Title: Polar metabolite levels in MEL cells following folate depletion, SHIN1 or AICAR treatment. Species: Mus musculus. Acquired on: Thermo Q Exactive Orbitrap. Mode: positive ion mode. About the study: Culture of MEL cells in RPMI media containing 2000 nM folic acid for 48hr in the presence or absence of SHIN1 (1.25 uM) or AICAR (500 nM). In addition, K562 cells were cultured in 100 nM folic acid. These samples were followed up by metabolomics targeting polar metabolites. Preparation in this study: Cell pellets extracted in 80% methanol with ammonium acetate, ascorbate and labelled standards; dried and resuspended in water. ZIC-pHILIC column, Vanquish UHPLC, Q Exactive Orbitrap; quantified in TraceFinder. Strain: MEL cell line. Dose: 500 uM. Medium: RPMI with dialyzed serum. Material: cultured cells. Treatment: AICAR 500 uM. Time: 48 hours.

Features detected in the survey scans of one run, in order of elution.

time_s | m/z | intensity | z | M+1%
286 | 192.051 | 1.2e6 | - | -
286 | 249.061 | 7.0e5 | - | -
286 | 600.122 | 7.0e5 | - | -
286 | 347.109 | 6.5e5 | - | -
286 | 174.040 | 6.5e5 | - | -
286 | 349.077 | 6.0e5 | - | -
286 | 311.037 | 5.6e5 | - | -
286 | 617.151 | 4.8e5 | - | -
286 | 240.062 | 3.9e5 | - | -
286 | 247.031 | 3.7e5 | - | -
286 | 209.053 | 3.6e5 | - | -
286 | 284.088 | 3.5e5 | - | -
286 | 237.072 | 3.2e5 | - | -
286 | 240.142 | 3.1e5 | - | -
286 | 246.098 | 3.1e5 | - | -
286 | 158.045 | 3.1e5 | - | -
286 | 95.060 | 2.9e5 | - | -
286 | 302.087 | 2.6e5 | - | -
286 | 151.060 | 2.6e5 | - | -
286 | 422.023 | 2.6e5 | - | -
286 | 508.111 | 2.5e5 | - | -
287 | 378.084 | 1.3e6 | - | -
288 | 221.121 | 2.1e6 | - | -
288 | 215.139 | 1.9e6 | - | -
288 | 618.148 | 1.7e6 | 1 | 30
288 | 497.033 | 9.4e5 | 1 | 17
288 | 336.093 | 7.5e5 | 1 | 6
288 | 530.132 | 3.6e5 | 1 | 19
288 | 315.082 | 3.1e5 | - | -
288 | 540.159 | 4.7e5 | - | -
289 | 303.082 | 5.5e5 | - | -
289 | 355.106 | 3.2e5 | - | -
291 | 245.096 | 2.0e6 | - | -
291 | 166.094 | 4.3e5 | - | -
291 | 400.066 | 4.1e5 | - | -
291 | 176.103 | 3.4e5 | - | -
291 | 168.093 | 3.1e5 | - | -
291 | 227.085 | 2.7e5 | - | -
291 | 430.114 | 2.6e5 | - | -
291 | 431.111 | 1.1e6 | - | -
292 | 628.175 | 2.4e6 | 1 | 18
292 | 398.151 | 1.4e6 | - | -
292 | 176.105 | 1.0e6 | - | -
292 | 154.098 | 9.9e5 | - | -
292 | 464.162 | 9.8e5 | 1 | 13
292 | 362.178 | 9.1e5 | 1 | 12
292 | 454.135 | 7.2e5 | - | -
292 | 627.178 | 6.9e5 | - | -
292 | 352.151 | 6.7e5 | 1 | 21
292 | 365.119 | 6.1e5 | - | -
292 | 227.139 | 5.8e5 | - | -
292 | 129.108 | 5.4e5 | - | -
292 | 131.049 | 5.1e5 | - | -
292 | 625.248 | 3.9e5 | - | -
292 | 420.202 | 3.8e5 | - | -
292 | 486.161 | 3.8e5 | - | -
292 | 438.125 | 3.2e5 | - | -
292 | 388.124 | 8.1e5 | 1 | 22
292 | 512.184 | 5.6e5 | - | -
292 | 261.072 | 3.0e5 | - | -
292 | 410.175 | 2.6e5 | - | -
293 | 103.054 | 1.0e6 | - | -
293 | 287.124 | 6.1e5 | - | -
293 | 178.118 | 6.1e5 | - | -
293 | 124.085 | 5.7e5 | - | -
295 | 229.155 | 1.1e6 | - | -
295 | 158.090 | 1.0e6 | - | -
295 | 140.080 | 9.8e5 | - | -
295 | 149.060 | 6.8e5 | - | -
295 | 377.088 | 4.1e5 | - | -
295 | 544.167 | 3.7e5 | 1 | 34
296 | 245.113 | 1.4e6 | - | -
296 | 496.189 | 6.8e5 | - | -
296 | 114.073 | 5.0e5 | - | -
296 | 511.029 | 4.6e5 | 1 | 8
296 | 174.107 | 4.1e5 | - | -
296 | 502.156 | 3.4e5 | 1 | 16
296 | 199.117 | 3.4e5 | - | -
296 | 203.067 | 3.3e5 | - | -
296 | 414.246 | 2.9e5 | - | -
298 | 165.066 | 1.0e6 | - | -
298 | 176.106 | 8.4e5 | - | -
298 | 302.098 | 3.2e5 | - | -
299 | 275.088 | 1.9e6 | - | -
299 | 267.009 | 1.5e6 | - | -
299 | 396.114 | 1.5e6 | - | -
299 | 187.108 | 1.3e6 | - | -
299 | 223.069 | 1.2e6 | - | -
299 | 197.092 | 9.8e5 | - | -
299 | 379.087 | 8.2e5 | - | -
299 | 290.087 | 6.6e5 | - | -
299 | 325.122 | 4.5e5 | 1 | 25
299 | 320.098 | 3.9e5 | - | -
299 | 554.194 | 3.9e5 | - | -
299 | 687.215 | 3.7e5 | - | -
299 | 248.124 | 3.6e5 | - | -
299 | 272.088 | 3.2e5 | - | -
299 | 444.126 | 3.0e5 | - | -
299 | 194.118 | 2.7e5 | - | -
299 | 169.085 | 2.7e5 | - | -
299 | 231.050 | 2.5e5 | - | -
299 | 707.542 | 2.5e5 | - | -
299 | 774.600 | 2.4e5 | - | -
301 | 150.076 | 2.3e6 | - | -
301 | 204.051 | 6.8e5 | - | -
301 | 273.108 | 6.0e5 | 1 | 21
301 | 262.056 | 4.3e5 | - | -
301 | 146.045 | 4.0e5 | - | -
301 | 274.055 | 3.9e5 | - | -
301 | 493.189 | 3.2e5 | - | -
301 | 120.102 | 2.9e5 | - | -
301 | 271.043 | 2.6e5 | - | -
302 | 222.061 | 3.6e5 | - | -
302 | 198.088 | 3.2e5 | - | -
305 | 172.108 | 9.7e5 | - | -
305 | 216.087 | 3.9e5 | - | -
305 | 233.077 | 3.3e5 | - | -
305 | 177.087 | 3.1e5 | - | -
305 | 234.117 | 2.6e5 | - | -
305 | 269.136 | 9.1e5 | - | -
306 | 265.103 | 1.8e6 | - | -
306 | 343.114 | 1.5e6 | 1 | 17
306 | 231.061 | 1.3e6 | - | -
306 | 241.082 | 1.3e6 | - | -
306 | 206.066 | 7.2e5 | - | -
306 | 324.093 | 6.3e5 | - | -
306 | 214.083 | 3.9e5 | - | -
306 | 375.100 | 3.1e5 | - | -
306 | 210.124 | 2.8e5 | - | -
306 | 140.082 | 2.7e5 | - | -
306 | 212.104 | 2.6e5 | - | -
307 | 302.125 | 7.4e5 | 1 | 21
307 | 401.070 | 4.6e5 | - | -
308 | 312.152 | 1.8e6 | 1 | 2
308 | 318.082 | 1.6e6 | 1 | 15
308 | 270.120 | 1.6e6 | 1 | 10
308 | 238.092 | 1.5e6 | - | -
308 | 234.061 | 9.2e5 | - | -
308 | 143.045 | 4.1e5 | - | -
308 | 214.072 | 3.8e5 | - | -
308 | 305.098 | 3.5e5 | - | -
308 | 240.098 | 3.3e5 | - | -
308 | 232.101 | 2.8e5 | - | -
308 | 240.143 | 2.6e5 | - | -
308 | 184.061 | 2.6e5 | - | -
308 | 206.103 | 2.5e5 | - | -
308 | 358.075 | 2.4e5 | - | -
308 | 468.135 | 2.4e5 | - | -
309 | 139.098 | 1.8e6 | - | -
309 | 204.087 | 1.1e6 | - | -
309 | 118.050 | 8.8e5 | - | -
309 | 304.114 | 6.4e5 | - | -
309 | 246.061 | 5.4e5 | - | -
309 | 218.114 | 4.6e5 | - | -
309 | 216.051 | 3.5e5 | - | -
309 | 346.075 | 3.3e5 | - | -
309 | 172.116 | 2.7e5 | - | -
311 | 368.100 | 8.8e5 | 1 | 16
311 | 266.087 | 5.7e5 | - | -
311 | 137.040 | 4.9e5 | - | -
311 | 290.135 | 3.2e5 | - | -
311 | 167.082 | 2.9e5 | - | -
311 | 276.090 | 2.7e5 | - | -
311 | 331.114 | 2.5e5 | - | -
312 | 338.342 | 1.5e6 | 1 | 22
312 | 273.120 | 8.2e5 | - | -
312 | 264.108 | 6.4e5 | - | -
312 | 142.061 | 6.3e5 | - | -
312 | 130.069 | 6.1e5 | - | -
312 | 85.029 | 3.5e5 | - | -
312 | 200.056 | 3.2e5 | - | -
312 | 479.103 | 3.1e5 | - | -
312 | 244.093 | 3.0e5 | - | -
312 | 201.084 | 3.0e5 | - | -
312 | 259.056 | 2.5e5 | - | -
315 | 284.099 | 7.4e5 | - | -
315 | 252.072 | 2.8e5 | - | -
316 | 138.043 | 1.8e6 | - | -
316 | 112.051 | 1.8e6 | - | -
316 | 228.196 | 9.3e5 | - | -
316 | 273.084 | 9.3e5 | 1 | 2
316 | 256.104 | 9.2e5 | - | -
316 | 103.039 | 7.8e5 | - | -
316 | 240.109 | 7.0e5 | - | -
316 | 119.082 | 6.7e5 | - | -
316 | 150.040 | 6.4e5 | - | -
316 | 252.034 | 5.8e5 | - | -
316 | 319.114 | 5.6e5 | - | -
316 | 121.069 | 3.9e5 | - | -
316 | 364.136 | 3.6e5 | - | -
318 | 295.066 | 2.1e6 | 1 | 14
318 | 175.002 | 9.9e5 | - | -
318 | 116.034 | 6.6e5 | - | -
318 | 228.098 | 6.2e5 | - | -
318 | 111.051 | 3.2e5 | - | -
319 | 242.066 | 4.8e5 | - | -
321 | 301.120 | 7.8e5 | - | -
321 | 251.070 | 3.5e5 | - | -
321 | 269.144 | 2.9e5 | - | -
321 | 270.045 | 2.6e5 | - | -
322 | 199.089 | 5.2e5 | - | -
322 | 142.050 | 4.0e5 | - | -
322 | 107.061 | 2.5e5 | - | -
322 | 466.119 | 2.4e5 | - | -
324 | 202.071 | 1.6e6 | - | -
324 | 189.087 | 1.6e6 | - | -
324 | 111.051 | 1.2e6 | - | -
324 | 129.061 | 9.9e5 | - | -
324 | 248.096 | 8.5e5 | - | -
324 | 152.048 | 8.4e5 | - | -
324 | 129.062 | 8.1e5 | - | -
324 | 137.052 | 5.9e5 | - | -
324 | 329.115 | 5.8e5 | 1 | 22
324 | 232.082 | 5.5e5 | - | -
324 | 244.129 | 4.6e5 | - | -
324 | 111.024 | 4.6e5 | - | -
324 | 91.717 | 4.5e5 | - | -
324 | 129.026 | 3.3e5 | - | -
324 | 129.059 | 3.3e5 | - | -
325 | 240.072 | 2.2e6 | - | -
325 | 268.141 | 2.2e6 | - | -
325 | 174.090 | 2.1e6 | - | -
325 | 288.083 | 2.1e6 | 1 | 12
325 | 222.097 | 1.3e6 | - | -
325 | 321.082 | 1.3e6 | - | -
325 | 268.103 | 1.2e6 | 1 | 11
325 | 267.009 | 8.8e5 | - | -
325 | 275.158 | 8.8e5 | - | -
325 | 257.094 | 8.6e5 | - | -
325 | 95.060 | 7.7e5 | - | -
325 | 169.061 | 6.5e5 | - | -
325 | 108.068 | 5.2e5 | - | -
325 | 186.088 | 4.6e5 | - | -
325 | 86.060 | 4.5e5 | - | -
325 | 272.074 | 4.5e5 | - | -
325 | 368.099 | 4.3e5 | - | -
325 | 228.162 | 3.3e5 | - | -
325 | 159.113 | 3.1e5 | - | -
325 | 403.115 | 2.7e5 | - | -
326 | 111.059 | 1.5e6 | - | -
326 | 173.103 | 6.6e5 | - | -
328 | 130.063 | 1.2e6 | - | -
328 | 330.080 | 9.5e5 | - | -
328 | 284.105 | 4.9e5 | - | -
328 | 81.045 | 3.9e5 | - | -
328 | 310.065 | 2.7e5 | - | -
328 | 173.075 | 2.5e5 | - | -
329 | 112.052 | 2.1e6 | 1 | 10
329 | 173.085 | 1.6e6 | - | -
329 | 155.063 | 9.5e5 | - | -
329 | 233.040 | 8.4e5 | - | -
329 | 285.089 | 7.8e5 | - | -
329 | 113.060 | 6.3e5 | - | -
329 | 152.082 | 5.9e5 | - | -
329 | 113.062 | 4.2e5 | - | -
329 | 118.061 | 3.9e5 | - | -
329 | 151.048 | 3.5e5 | - | -
329 | 207.043 | 3.1e5 | - | -
329 | 232.043 | 2.7e5 | - | -
331 | 82.053 | 1.3e6 | - | -
331 | 415.127 | 3.6e5 | 1 | 32
331 | 134.106 | 3.4e5 | - | -
331 | 97.040 | 2.5e5 | - | -
332 | 111.060 | 1.5e6 | - | -
332 | 138.116 | 1.3e6 | - | -
332 | 111.052 | 1.3e6 | - | -
332 | 129.105 | 7.7e5 | - | -
332 | 101.035 | 6.3e5 | - | -
332 | 232.129 | 3.7e5 | - | -
332 | 170.093 | 3.2e5 | - | -
332 | 209.092 | 2.4e5 | - | -
334 | 232.014 | 1.2e6 | - | -
334 | 144.982 | 1.1e6 | - | -
334 | 166.061 | 1.1e6 | - | -
334 | 87.100 | 9.9e5 | - | -
334 | 146.981 | 7.8e5 | - | -
334 | 104.107 | 7.5e5 | - | -
334 | 319.047 | 7.4e5 | - | -
334 | 111.061 | 7.0e5 | - | -
334 | 259.122 | 6.4e5 | - | -
334 | 309.101 | 5.1e5 | - | -
334 | 362.052 | 4.2e5 | - | -
334 | 199.181 | 3.8e5 | - | -
334 | 234.097 | 3.7e5 | - | -
334 | 112.039 | 3.1e5 | - | -
334 | 744.590 | 2.9e5 | - | -
335 | 206.054 | 1.6e6 | 1 | 9
335 | 243.170 | 9.2e5 | - | -
335 | 155.045 | 7.7e5 | - | -
335 | 137.035 | 5.1e5 | - | -
336 | 259.115 | 1.0e6 | - | -
336 | 414.143 | 4.5e5 | - | -
336 | 161.083 | 3.4e5 | - | -
336 | 236.077 | 2.9e5 | - | -
337 | 387.132 | 3.4e5 | - | -
338 | 184.072 | 2.1e6 | - | -
338 | 223.083 | 1.5e6 | 1 | 13
338 | 539.183 | 6.6e5 | - | -
338 | 262.112 | 3.9e5 | - | -
338 | 128.059 | 2.7e5 | - | -
338 | 436.125 | 2.6e5 | - | -
338 | 73.028 | 2.4e5 | - | -
339 | 241.093 | 1.5e6 | - | -
339 | 169.072 | 6.9e5 | - | -
339 | 160.080 | 5.7e5 | - | -
339 | 525.187 | 4.9e5 | - | -
339 | 95.061 | 4.3e5 | - | -
339 | 245.077 | 3.0e5 | - | -
339 | 115.123 | 2.9e5 | - | -
339 | 132.107 | 2.9e5 | - | -
339 | 263.097 | 2.6e5 | - | -
340 | 290.135 | 2.8e5 | - | -
341 | 363.078 | 1.3e6 | - | -
341 | 224.067 | 8.2e5 | - | -
341 | 279.159 | 5.5e5 | - | -
341 | 362.052 | 5.3e5 | - | -
341 | 285.100 | 4.7e5 | - | -
341 | 174.076 | 2.7e5 | - | -
341 | 124.051 | 2.7e5 | - | -
341 | 133.050 | 2.6e5 | - | -
341 | 205.072 | 2.6e5 | - | -
341 | 91.717 | 2.5e5 | - | -
342 | 275.099 | 2.4e6 | 1 | 10
342 | 128.046 | 2.1e6 | - | -
342 | 297.060 | 9.5e5 | 1 | 11
342 | 258.097 | 3.4e5 | - | -
342 | 189.051 | 3.1e5 | - | -
342 | 76.076 | 3.0e5 | - | -
342 | 111.032 | 2.5e5 | - | -
342 | 470.192 | 7.1e5 | 1 | 22
344 | 171.124 | 1.8e6 | 1 | 11
344 | 282.089 | 1.2e6 | - | -
344 | 408.114 | 4.7e5 | 1 | 31
344 | 288.119 | 4.3e5 | - | -
344 | 258.995 | 4.2e5 | - | -
344 | 226.180 | 4.2e5 | - | -
344 | 182.191 | 3.2e5 | - | -
344 | 214.069 | 3.2e5 | - | -
344 | 291.119 | 3.0e5 | - | -
344 | 362.081 | 2.9e5 | - | -
344 | 259.057 | 2.7e5 | - | -
344 | 208.082 | 2.4e5 | - | -
344 | 289.103 | 4.7e5 | - | -
345 | 211.072 | 5.8e5 | - | -
345 | 240.072 | 4.7e5 | - | -
345 | 146.045 | 4.1e5 | - | -
347 | 281.134 | 7.6e5 | - | -
348 | 233.113 | 2.0e6 | - | -
348 | 149.024 | 1.0e6 | - | -
349 | 201.103 | 2.9e5 | - | -
351 | 275.124 | 1.1e6 | - | -
351 | 217.119 | 8.7e5 | - | -
351 | 103.050 | 8.7e5 | - | -
351 | 300.121 | 6.1e5 | - | -
351 | 112.051 | 3.8e5 | - | -
351 | 286.140 | 3.4e5 | - | -
351 | 272.075 | 2.9e5 | - | -
351 | 256.093 | 2.9e5 | - | -
351 | 127.087 | 2.7e5 | - | -
351 | 170.045 | 2.5e5 | - | -
351 | 431.152 | 3.8e5 | - | -
352 | 186.076 | 2.0e6 | 1 | 8
352 | 172.072 | 6.7e5 | - | -
352 | 203.067 | 6.1e5 | - | -
352 | 114.055 | 4.0e5 | - | -
352 | 130.086 | 3.7e5 | - | -
352 | 214.071 | 3.5e5 | - | -
352 | 249.072 | 3.4e5 | - | -
352 | 168.066 | 3.2e5 | - | -
352 | 132.097 | 2.8e5 | - | -
352 | 235.093 | 2.8e5 | - | -
354 | 205.082 | 6.0e5 | - | -
354 | 158.045 | 5.9e5 | - | -
354 | 146.981 | 2.6e5 | - | -
355 | 195.038 | 1.9e6 | 1 | 7
357 | 190.083 | 1.1e6 | - | -
357 | 132.097 | 3.7e5 | - | -
357 | 334.125 | 3.6e5 | 1 | 9
357 | 367.086 | 4.2e5 | 1 | 8
357 | 377.251 | 2.7e5 | - | -
358 | 116.071 | 9.6e5 | - | -
358 | 216.114 | 8.2e5 | - | -
358 | 308.117 | 5.7e5 | - | -
358 | 311.168 | 1.4e6 | 1 | 9
360 | 370.234 | 8.5e5 | 1 | 21
360 | 145.050 | 7.8e5 | - | -
360 | 128.107 | 5.5e5 | - | -
360 | 201.095 | 4.8e5 | - | -
360 | 334.161 | 4.0e5 | - | -
360 | 211.012 | 3.9e5 | - | -
360 | 186.087 | 3.6e5 | - | -
360 | 452.177 | 2.8e5 | 1 | 10
360 | 142.050 | 2.5e5 | - | -
361 | 463.119 | 3.6e5 | - | -
361 | 260.096 | 2.5e5 | - | -
364 | 157.109 | 6.2e5 | - | -
365 | 131.082 | 2.2e6 | - | -
365 | 263.076 | 1.4e6 | - | -
365 | 172.108 | 1.3e6 | 1 | 8
365 | 307.044 | 9.4e5 | - | -
